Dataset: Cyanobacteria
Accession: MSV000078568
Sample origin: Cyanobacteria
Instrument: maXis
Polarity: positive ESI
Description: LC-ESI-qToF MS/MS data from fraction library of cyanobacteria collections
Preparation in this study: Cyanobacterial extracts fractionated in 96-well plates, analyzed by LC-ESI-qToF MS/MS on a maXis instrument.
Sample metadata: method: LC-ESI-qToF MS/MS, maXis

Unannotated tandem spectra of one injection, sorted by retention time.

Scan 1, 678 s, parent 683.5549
109.0978 | 324; 123.1071 | 491; 135.0124 | 389; 158.9648 | 407; 191.9040 | 324; 221.0466 | 426; 226.9502 | 1000; 231.7704 | 426; 265.9612 | 324; 302.9830 | 352; 315.1453 | 333; 327.0897 | 343; 362.9297 | 389; 375.3020 | 333; 392.9238 | 324; 413.2603 | 481; 430.8988 | 611; 457.2792 | 407; 458.8037 | 417; 469.3483 | 417; 472.1112 | 426; 475.9496 | 361; 481.2958 | 444; 520.3718 | 398; 522.5846 | 435; 546.9613 | 343; 555.3557 | 435; 566.8987 | 370; 597.3227 | 370; 606.4072 | 361; 624.0565 | 426; 632.3451 | 343; 653.4382 | 343; 667.5469 | 352; 681.3730 | 333; 681.5479 | 370

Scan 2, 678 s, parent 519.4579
133.0887 | 309; 207.0259 | 479; 214.1637 | 439; 226.9509 | 341; 242.9312 | 374; 265.9541 | 415; 284.3305 | 293; 298.3425 | 293; 379.9110 | 285; 381.9304 | 374; 382.9616 | 374; 383.2381 | 301; 385.1708 | 415; 387.0376 | 285; 407.2552 | 293; 413.3331 | 415; 455.3167 | 439; 474.3881 | 479; 477.3101 | 285; 478.3140 | 350; 485.2802 | 309; 486.2976 | 951; 503.3065 | 545; 504.3159 | 398; 512.8777 | 325; 516.7830 | 366; 517.3674 | 1000; 517.4424 | 358; 517.4890 | 390; 517.5295 | 309

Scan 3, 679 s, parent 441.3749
165.0176 | 35; 187.2307 | 38; 242.9318 | 32; 243.2886 | 37; 243.9812 | 35; 284.2959 | 31; 311.9293 | 33; 316.1642 | 41; 358.9482 | 36; 360.3746 | 32; 362.9287 | 35; 377.2135 | 32; 396.3875 | 41; 397.2873 | 46; 399.2479 | 53; 408.2567 | 41; 419.2900 | 40; 430.8627 | 43; 438.2402 | 42; 438.5029 | 1000; 438.8584 | 37; 439.1978 | 41; 439.2373 | 86; 439.3459 | 54; 439.5049 | 654

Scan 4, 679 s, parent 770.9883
90.9722 | 138; 156.9858 | 173; 158.9650 | 503; 159.1282 | 135; 159.1960 | 147; 194.1326 | 321; 208.1387 | 135; 210.9991 | 138; 226.9509 | 1000; 227.9644 | 141; 235.1274 | 144; 238.1270 | 208; 255.0473 | 135; 296.9118 | 157; 297.0054 | 170; 338.1292 | 144; 362.9229 | 333; 363.9257 | 141; 372.9091 | 163; 410.2251 | 147; 430.9106 | 602; 431.9248 | 196; 469.9382 | 141; 472.9126 | 135; 498.9028 | 865; 513.3478 | 170; 549.8890 | 138; 556.5675 | 138; 566.8951 | 590; 576.4293 | 263; 634.8752 | 301; 701.5363 | 138; 737.3346 | 167; 766.6194 | 135; 767.5217 | 179; 769.4789 | 173

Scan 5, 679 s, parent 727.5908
129.9832 | 427; 158.9638 | 373; 226.9482 | 636; 252.8764 | 782; 265.9615 | 446; 270.9705 | 364; 296.2813 | 464; 320.8731 | 373; 321.8790 | 418; 327.0365 | 355; 362.9344 | 509; 371.1552 | 382; 388.8531 | 400; 388.9002 | 346; 399.2211 | 382; 441.2919 | 364; 472.8953 | 364; 485.3515 | 400; 505.2068 | 373; 506.2897 | 509; 519.3704 | 437; 524.8091 | 373; 526.8202 | 364; 575.9135 | 355; 595.9105 | 364; 602.9109 | 418; 614.8812 | 364; 629.3281 | 400; 631.2914 | 409; 646.3282 | 437; 651.4882 | 437; 681.5430 | 391; 685.4413 | 1000; 686.4379 | 455; 698.9720 | 409; 723.5384 | 446

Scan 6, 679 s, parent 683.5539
129.9922 | 328; 143.0450 | 292; 158.9624 | 555; 173.1623 | 299; 197.9745 | 270; 218.9193 | 336; 223.0545 | 314; 226.9528 | 1000; 240.9108 | 365; 243.1241 | 372; 243.9501 | 358; 258.1166 | 285; 266.9632 | 321; 283.2585 | 328; 310.8794 | 372; 348.1026 | 430; 378.8926 | 321; 379.9058 | 277; 385.1618 | 343; 425.2556 | 328; 430.9087 | 292; 469.3365 | 277; 495.2852 | 416; 512.2754 | 321; 517.2051 | 292; 556.8727 | 562; 598.7943 | 285; 605.4590 | 328; 606.6690 | 343; 613.3465 | 460; 615.3303 | 336; 615.3721 | 350; 679.4201 | 277; 681.3745 | 350; 681.4158 | 350; 681.5638 | 379

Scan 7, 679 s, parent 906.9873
123.1008 | 76; 125.1336 | 68; 129.9832 | 73; 156.9843 | 67; 158.9634 | 126; 200.7898 | 84; 217.1037 | 68; 226.9514 | 1000; 242.9356 | 78; 243.2110 | 70; 243.9421 | 70; 265.9651 | 89; 268.9859 | 104; 282.0642 | 64; 294.9433 | 64; 311.2986 | 78; 316.1607 | 78; 321.1369 | 67; 358.9671 | 92; 362.9333 | 215; 371.1705 | 88; 384.1433 | 64; 430.9144 | 129; 467.2869 | 65; 495.5900 | 86; 498.8831 | 175; 500.9580 | 78; 566.8774 | 65; 609.8097 | 67; 634.8826 | 178; 702.8617 | 167; 702.9520 | 65; 739.4216 | 73; 770.8499 | 169; 903.5652 | 159; 904.5729 | 202

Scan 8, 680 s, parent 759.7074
129.9832 | 134; 158.9613 | 182; 226.9512 | 184; 229.1672 | 134; 236.9801 | 126; 243.9471 | 131; 253.0609 | 134; 261.1144 | 123; 265.9578 | 215; 294.9267 | 112; 353.9183 | 126; 362.9404 | 129; 422.8792 | 165; 430.9179 | 131; 469.3238 | 117; 517.2942 | 123; 528.7586 | 109; 535.3236 | 226; 536.3397 | 182; 642.7873 | 112; 647.4443 | 190; 647.5229 | 126; 648.3890 | 142; 648.4443 | 151; 689.5115 | 207; 690.6451 | 117; 691.6373 | 148; 694.1828 | 117; 755.4382 | 257; 756.4260 | 159; 756.4630 | 235; 756.7993 | 114; 757.0073 | 156; 757.5380 | 1000; 757.6725 | 142; 757.9766 | 129

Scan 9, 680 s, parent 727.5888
119.0808 | 214; 121.0978 | 264; 158.9660 | 390; 173.0786 | 214; 189.0923 | 242; 226.9495 | 379; 255.0728 | 220; 265.9596 | 522; 268.9795 | 247; 270.9837 | 231; 294.9329 | 225; 318.8590 | 225; 320.8611 | 209; 335.1821 | 225; 346.0565 | 214; 348.1733 | 209; 354.9035 | 242; 363.1337 | 214; 372.1604 | 236; 420.8848 | 253; 424.7307 | 385; 458.9500 | 236; 459.3167 | 247; 473.1465 | 220; 487.0058 | 231; 524.8265 | 297; 594.8087 | 220; 595.3620 | 302; 602.0760 | 220; 622.9553 | 313; 681.5797 | 242; 685.4327 | 1000; 686.4409 | 231; 687.4493 | 231; 723.9480 | 297; 725.4544 | 319

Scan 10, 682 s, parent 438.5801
109.8580 | 535; 130.1556 | 634; 164.0274 | 577; 184.1154 | 676; 184.8830 | 620; 188.9938 | 521; 214.2516 | 535; 228.1712 | 620; 232.9782 | 605; 242.2853 | 592; 243.1211 | 521; 270.7347 | 535; 301.1302 | 521; 304.2701 | 648; 316.1218 | 549; 322.1825 | 521; 323.3014 | 507; 369.3022 | 507; 370.0444 | 592; 371.1584 | 1000; 421.3542 | 592; 435.3121 | 577; 436.5231 | 620

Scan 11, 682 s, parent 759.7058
135.0012 | 430; 226.9514 | 227; 242.9194 | 232; 253.0714 | 256; 265.9660 | 378; 269.9561 | 238; 276.1142 | 244; 294.9368 | 267; 315.2338 | 250; 321.2368 | 250; 394.8836 | 232; 405.1749 | 413; 407.1961 | 262; 418.3738 | 232; 423.1897 | 238; 443.2336 | 244; 490.8730 | 279; 535.3323 | 337; 540.8819 | 262; 549.0075 | 262; 569.1907 | 285; 593.3777 | 256; 605.9194 | 262; 614.4817 | 244; 647.4464 | 1000; 648.4521 | 488; 648.8297 | 250; 649.0729 | 244; 691.6277 | 285; 695.9714 | 250; 713.0247 | 262; 755.4343 | 285; 756.4614 | 279; 757.4304 | 314; 757.4775 | 506; 757.5522 | 849

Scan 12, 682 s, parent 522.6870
125.1091 | 544; 126.0300 | 412; 152.9494 | 447; 165.0892 | 351; 216.9220 | 307; 261.0918 | 307; 270.3162 | 351; 287.1532 | 421; 296.3464 | 351; 314.6730 | 386; 320.8606 | 465; 320.9658 | 403; 325.0497 | 377; 335.2704 | 360; 347.7426 | 325; 385.1658 | 333; 385.2400 | 377; 388.8531 | 386; 389.9368 | 377; 402.8871 | 333; 413.2492 | 447; 454.8497 | 325; 455.2790 | 307; 455.3105 | 1000; 456.7784 | 403; 479.4255 | 412; 485.7856 | 421; 486.2945 | 386; 487.2208 | 307; 489.7759 | 412; 490.3133 | 386; 504.3306 | 316; 519.3748 | 552; 519.8376 | 552; 520.5269 | 456; 520.5828 | 552
